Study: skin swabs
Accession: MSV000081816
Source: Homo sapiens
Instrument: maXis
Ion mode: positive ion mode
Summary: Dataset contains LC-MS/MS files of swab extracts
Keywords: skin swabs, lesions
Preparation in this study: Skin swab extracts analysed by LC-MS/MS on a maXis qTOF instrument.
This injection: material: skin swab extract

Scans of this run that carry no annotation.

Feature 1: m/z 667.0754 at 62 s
m/z,intensidad %
158.194,9.58
223.104,11.63
228.903,7.39
233.966,8.75
255.123,10.26
267.931,9.30
269.935,7.11
285.804,9.99
287.945,9.58
289.943,11.63
296.873,7.25
312.938,13.68
331.954,6.70
351.953,12.59
354.948,7.93
416.044,8.89
540.005,14.77
554.943,11.49
559.881,8.34
567.552,12.04
573.060,9.30
602.008,8.89
622.030,100.00
623.043,16.42
623.112,7.80
624.027,6.84
628.017,6.84
635.851,7.53

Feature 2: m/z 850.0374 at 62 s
m/z,intensidad %
175.124,9.70
228.119,23.13
248.918,23.88
339.155,23.51
347.169,32.47
361.202,21.64
438.698,5.22
438.847,8.58
460.990,16.42
490.684,22.01
538.891,29.47
543.936,15.67
543.980,36.94
593.872,27.61
622.028,12.68
631.748,20.15
643.990,27.25
655.968,17.91
675.977,14.93
680.689,14.93
695.992,24.26
726.107,13.81
733.501,17.91
808.000,100.00
808.210,9.33
809.027,18.29
809.808,24.26
810.451,5.22
850.038,22.39

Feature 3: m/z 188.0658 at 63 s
m/z,intensidad %
116.066,20.89
117.065,15.82
118.063,10.77
144.085,13.05
146.061,40.62
147.056,13.87
158.040,11.91
170.053,16.80
188.066,100.00

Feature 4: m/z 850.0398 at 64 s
m/z,intensidad %
175.119,9.34
228.932,13.89
257.931,15.41
339.941,5.05
341.982,9.85
369.929,17.68
415.059,13.13
468.692,18.18
494.028,12.88
563.954,5.81
577.169,28.27
605.224,6.06
608.938,8.84
635.957,15.66
655.950,5.55
675.989,30.05
676.027,19.95
728.721,12.88
759.904,15.15
759.947,10.86
778.102,9.85
807.995,100.00
808.995,16.92
828.758,10.86

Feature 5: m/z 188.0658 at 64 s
m/z,intensidad %
117.052,4.70
131.967,6.83
146.059,22.99
170.061,7.54
170.980,1.33
188.069,100.00

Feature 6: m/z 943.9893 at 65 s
m/z,intensidad %
188.065,23.75
352.868,18.75
384.811,10.63
388.147,11.56
445.845,17.50
483.899,12.50
542.855,11.56
546.888,21.88
568.949,14.06
576.860,14.69
603.149,6.25
638.835,4.69
645.834,13.12
686.931,11.25
718.920,15.62
720.622,6.87
724.819,30.00
744.211,7.81
857.530,9.38
881.777,12.19
927.321,8.44
943.996,100.00

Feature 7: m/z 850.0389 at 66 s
m/z,intensidad %
175.118,21.13
199.107,18.91
226.100,7.04
230.136,6.24
269.109,16.91
339.038,13.88
471.957,10.46
516.743,6.04
584.864,12.27
621.252,9.86
634.002,7.24
635.978,13.07
636.880,11.27
650.021,15.89
655.939,7.45
675.907,11.47
675.985,17.91
736.951,7.45
751.048,7.85
763.522,19.31
767.118,7.04
807.995,100.00
808.119,6.64
809.025,15.30
809.132,7.24
809.994,8.25
814.861,10.86

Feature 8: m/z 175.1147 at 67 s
m/z,intensidad %
112.083,2.78
116.974,9.84
117.065,7.76
130.097,8.33
157.999,6.48
175.118,100.00

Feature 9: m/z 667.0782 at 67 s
m/z,intensidad %
229.119,10.68
229.919,14.28
271.085,3.34
290.787,6.94
290.924,5.61
291.957,8.14
306.845,12.95
321.017,6.41
340.175,6.54
352.942,10.68
391.989,12.82
413.982,13.09
507.185,9.48
524.768,7.07
538.015,4.81
539.987,9.21
540.028,9.21
557.992,6.01
563.677,3.20
608.065,6.41
622.030,100.00
622.787,2.14
623.025,9.08
623.082,11.75
624.018,4.67
624.995,3.34
626.017,2.67

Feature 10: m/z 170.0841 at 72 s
m/z,intensidad %
116.074,15.73
128.964,12.13
165.053,100.00

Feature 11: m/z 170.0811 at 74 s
m/z,intensidad %
105.036,12.38
109.059,1.75
112.088,11.57
116.070,24.88
117.071,11.57
135.028,9.81
165.052,100.00
166.056,16.24
167.057,9.93

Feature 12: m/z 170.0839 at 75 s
m/z,intensidad %
97.074,10.13
105.034,11.58
112.089,9.53
126.097,8.69
130.093,7.84
135.041,5.91
152.025,5.79
158.095,11.34
165.054,100.00
166.057,8.56
167.055,9.65

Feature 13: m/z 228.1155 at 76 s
m/z,intensidad %
116.067,68.31
118.087,26.81
145.937,7.84
159.974,25.49
161.968,19.60
183.107,96.39
186.891,17.97
198.986,25.81
204.962,18.96
228.118,100.00

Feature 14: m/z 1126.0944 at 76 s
m/z,intensidad %
175.114,16.63
188.064,42.58
189.067,10.20
205.093,100.00
206.091,24.61
208.094,19.07
314.811,17.52
472.023,11.98
677.995,16.63
717.177,13.09
780.607,16.85
922.015,61.62
923.002,11.75
930.003,3.55
974.922,11.08
1063.227,10.42

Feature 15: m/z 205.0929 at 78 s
m/z,intensidad %
86.092,2.37
118.062,3.23
130.063,3.03
144.082,1.97
146.057,23.86
147.061,3.83
155.058,1.51
159.092,4.09
160.072,2.61
170.058,2.71
175.059,1.57
186.956,1.95
188.068,100.00
188.125,6.34
189.073,12.65
205.096,39.79

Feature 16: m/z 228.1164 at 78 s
m/z,intensidad %
116.067,17.94
118.084,36.99
141.958,16.81
142.990,14.57
163.935,21.30
181.934,17.03
183.113,100.00
184.109,12.56
185.127,12.10
201.116,16.36
211.112,21.07
228.119,77.33

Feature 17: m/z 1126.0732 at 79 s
m/z,intensidad %
144.073,8.91
146.053,11.88
188.068,49.34
189.075,10.89
205.096,100.00
206.101,22.78
208.079,10.06
236.098,10.72
249.052,9.08
295.058,5.78
318.833,13.37
415.059,13.04
442.937,11.22
566.934,4.29
789.992,13.53
803.880,5.61
835.718,12.05
849.041,7.26
922.012,65.19
923.039,34.16
979.987,6.27
1051.927,3.47

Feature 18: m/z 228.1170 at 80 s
m/z,intensidad %
116.072,23.58
116.978,15.16
118.084,37.26
145.121,14.32
183.113,38.11
183.141,5.26
186.948,29.47
204.966,13.48
209.204,21.47
211.111,23.16
212.108,15.16
213.059,13.68
224.133,14.11
228.120,100.00

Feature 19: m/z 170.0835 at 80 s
m/z,intensidad %
105.031,6.84
109.061,5.27
114.101,5.63
115.084,9.14
130.094,6.73
133.025,4.18
134.037,4.97
136.052,3.70
137.059,9.03
157.106,10.30
165.053,100.00
166.055,20.23
166.184,2.24
167.063,5.21

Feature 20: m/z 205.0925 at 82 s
m/z,intensidad %
118.061,2.48
130.082,1.14
132.080,2.30
133.080,1.08
144.045,1.13
144.081,3.06
146.059,11.76
147.063,1.79
159.089,5.06
170.056,3.55
171.070,1.50
174.118,1.02
188.068,100.00
188.111,2.03
188.128,2.28
189.074,16.00
205.095,29.05

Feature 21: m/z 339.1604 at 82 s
m/z,intensidad %
117.063,2.68
130.098,7.89
138.057,2.24
157.104,3.80
175.116,100.00
175.160,2.39
175.225,1.30
176.120,13.42
176.928,1.23
204.072,2.57
253.183,1.08
280.124,2.13
320.087,2.75
339.163,46.04

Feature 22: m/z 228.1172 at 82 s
m/z,intensidad %
86.092,21.70
116.066,13.93
118.081,14.65
153.095,9.77
183.109,6.69
201.084,9.04
228.116,100.00

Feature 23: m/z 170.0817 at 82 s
m/z,intensidad %
116.071,5.26
130.099,10.91
135.040,5.70
137.063,4.06
158.091,2.83
165.031,2.88
165.053,100.00
165.120,1.83
166.055,15.08

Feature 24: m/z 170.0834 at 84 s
m/z,intensidad %
109.062,8.23
116.066,4.15
130.095,9.94
135.039,5.39
143.067,5.71
153.087,3.87
157.106,3.96
158.087,5.51
164.872,2.32
165.053,100.00
165.091,1.20
166.057,10.78
166.211,1.04
167.092,1.48

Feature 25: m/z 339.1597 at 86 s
m/z,intensidad %
112.085,1.05
114.095,1.49
116.070,4.22
129.065,2.06
130.094,3.38
157.108,1.05
158.091,5.14
175.117,100.00
176.119,3.80
176.153,2.13
200.968,1.10
205.100,1.27
228.093,1.19
236.191,2.42
259.077,1.93
295.170,1.43
296.037,1.82
303.297,1.84
321.151,1.52

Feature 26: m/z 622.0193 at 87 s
m/z,intensidad %
149.950,42.03
175.116,43.63
206.965,44.15
209.933,43.63
215.923,53.21
219.078,37.77
225.929,73.41
227.923,44.15
252.929,44.70
254.931,33.52
267.934,49.48
274.931,39.37
283.945,25.00
286.929,55.85
288.925,33.52
292.917,21.28
329.943,34.04
336.943,38.85
339.160,29.78
340.119,38.85
351.960,24.48
361.137,40.96
383.979,38.85
393.965,47.36
411.980,61.70
413.987,30.33
415.965,27.66
416.013,31.92
456.556,27.66
476.006,59.56
477.989,100.00
507.101,29.26
539.999,95.77
553.076,32.45
558.016,50.00
578.897,23.94

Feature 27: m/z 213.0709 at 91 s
m/z,intensidad %
121.026,100.00
196.064,12.27

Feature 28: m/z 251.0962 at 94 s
m/z,intensidad %
176.977,16.85
178.990,17.10
189.991,23.68
206.138,17.37
208.005,4.21
240.985,16.32
251.098,100.00

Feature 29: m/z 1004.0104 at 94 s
m/z,intensidad %
312.147,10.59
488.940,10.35
562.961,20.45
662.702,13.55
714.205,3.94
776.148,9.85
847.263,9.85
851.895,8.62
890.614,13.79
893.768,12.56
922.000,8.62
943.870,12.81
943.985,100.00
944.092,22.17
945.921,12.56
946.037,12.32
985.009,16.75

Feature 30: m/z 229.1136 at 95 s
m/z,intensidad %
118.084,40.31
129.101,1.11
143.956,7.78
182.174,3.94
183.110,95.36
183.202,2.93
184.110,10.61
186.104,4.44
186.956,21.62
211.106,15.15
212.111,5.25
214.112,7.07
229.116,100.00

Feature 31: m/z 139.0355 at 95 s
m/z,intensidad %
95.048,15.82
121.024,13.51
124.035,1.91
139.037,100.00

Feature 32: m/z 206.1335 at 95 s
m/z,intensidad %
76.075,16.22
102.049,5.87
113.055,9.23
141.957,10.77
188.017,4.90
188.066,12.87
188.128,19.58
206.137,100.00

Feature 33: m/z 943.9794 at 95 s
m/z,intensidad %
320.118,14.84
377.050,9.89
490.857,12.24
556.609,22.13
644.897,9.64
724.917,3.91
844.695,9.64
864.741,6.25
884.126,13.28
943.987,100.00

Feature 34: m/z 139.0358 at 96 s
m/z,intensidad %
95.046,14.64
96.048,1.84
96.074,2.93
100.049,1.24
121.029,15.98
139.037,100.00

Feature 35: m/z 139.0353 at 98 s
m/z,intensidad %
95.049,100.00
97.990,13.50
121.027,38.69
121.967,10.47

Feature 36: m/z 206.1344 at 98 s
m/z,intensidad %
102.055,7.75
170.111,1.21
188.069,16.52
188.128,22.16
206.134,100.00

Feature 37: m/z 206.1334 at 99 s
m/z,intensidad %
102.054,55.54
186.964,12.92
188.125,100.00
189.071,17.83

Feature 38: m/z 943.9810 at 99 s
m/z,intensidad %
129.052,14.03
228.119,8.89
424.854,9.17
475.098,3.89
496.729,7.64
514.978,10.55
570.788,6.95
622.085,12.08
643.978,10.97
654.631,4.03
655.765,3.20
835.878,6.81
856.268,11.80
858.731,6.39
872.065,4.58
940.422,3.05
943.988,100.00

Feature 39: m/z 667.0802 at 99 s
m/z,intensidad %
164.924,9.99
182.059,9.04
227.928,12.49
228.099,6.90
228.118,10.22
254.934,8.09
269.930,3.33
302.971,10.82
312.951,4.28
330.996,6.42
351.961,7.25
352.939,2.62
357.933,7.97
364.988,4.76
378.843,4.64
402.912,7.25
421.820,7.73
441.071,6.30
456.992,7.14
468.998,5.47
512.894,7.61
552.257,5.83
558.018,8.68
611.851,6.30
622.028,100.00
623.029,7.14

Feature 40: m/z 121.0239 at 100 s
m/z,intensidad %
78.986,9.56
82.020,14.33
90.523,21.89
121.027,100.00
